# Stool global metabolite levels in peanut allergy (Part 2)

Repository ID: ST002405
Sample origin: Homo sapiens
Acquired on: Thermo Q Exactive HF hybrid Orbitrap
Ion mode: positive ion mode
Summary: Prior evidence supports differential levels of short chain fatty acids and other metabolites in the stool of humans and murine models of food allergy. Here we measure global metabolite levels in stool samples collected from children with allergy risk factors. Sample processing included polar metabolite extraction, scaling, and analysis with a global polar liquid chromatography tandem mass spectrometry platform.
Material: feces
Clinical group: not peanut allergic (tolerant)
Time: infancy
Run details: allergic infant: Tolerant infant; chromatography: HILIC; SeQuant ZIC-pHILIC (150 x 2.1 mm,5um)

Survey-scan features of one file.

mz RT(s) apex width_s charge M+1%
205.0719 262 1.0e5 14 - -
408.3131 262 1.0e5 23 - -
105.0428 262 9.9e4 18 - -
201.1601 262 9.9e4 18 - -
152.0707 262 9.7e4 11 - -
213.1236 263 3.4e5 65 - -
159.1128 263 2.6e5 16 - -
129.0660 263 1.9e5 7 - -
244.1170 263 1.9e5 56 - -
96.0449 263 1.6e5 13 - -
204.1234 263 1.4e5 7 - -
287.1609 263 1.1e5 12 - -
267.1333 263 1.1e5 29 - -
591.3195 263 9.7e4 16 - -
164.0936 265 2.5e5 17 - -
194.1039 265 2.2e5 21 - -
166.1441 265 1.8e5 15 - -
272.1592 265 1.5e5 23 - -
213.0982 265 1.3e5 11 - -
232.1175 265 1.2e5 43 - -
218.1387 265 1.1e5 10 - -
392.2125 265 1.0e5 21 - -
132.1023 266 1.4e5 37 - -
211.1081 266 1.1e5 21 - -
943.5225 266 1.1e5 11 - -
233.1570 266 1.0e5 29 - -
270.1698 268 1.1e5 19 - -
244.1188 269 2.1e5 37 - -
181.0976 269 1.4e5 20 - -
288.1817 269 1.1e5 31 - -
116.0535 269 9.8e4 11 - -
210.1130 270 1.6e5 18 - -
172.1086 270 1.5e5 11 - -
194.0816 270 1.4e5 16 - -
228.1235 270 1.1e5 28 - -
129.0664 270 1.0e5 7 - -
159.1133 271 5.3e5 21 - -
272.0623 271 2.7e5 36 - -
183.1133 271 2.5e5 13 - -
201.1237 271 1.9e5 26 - -
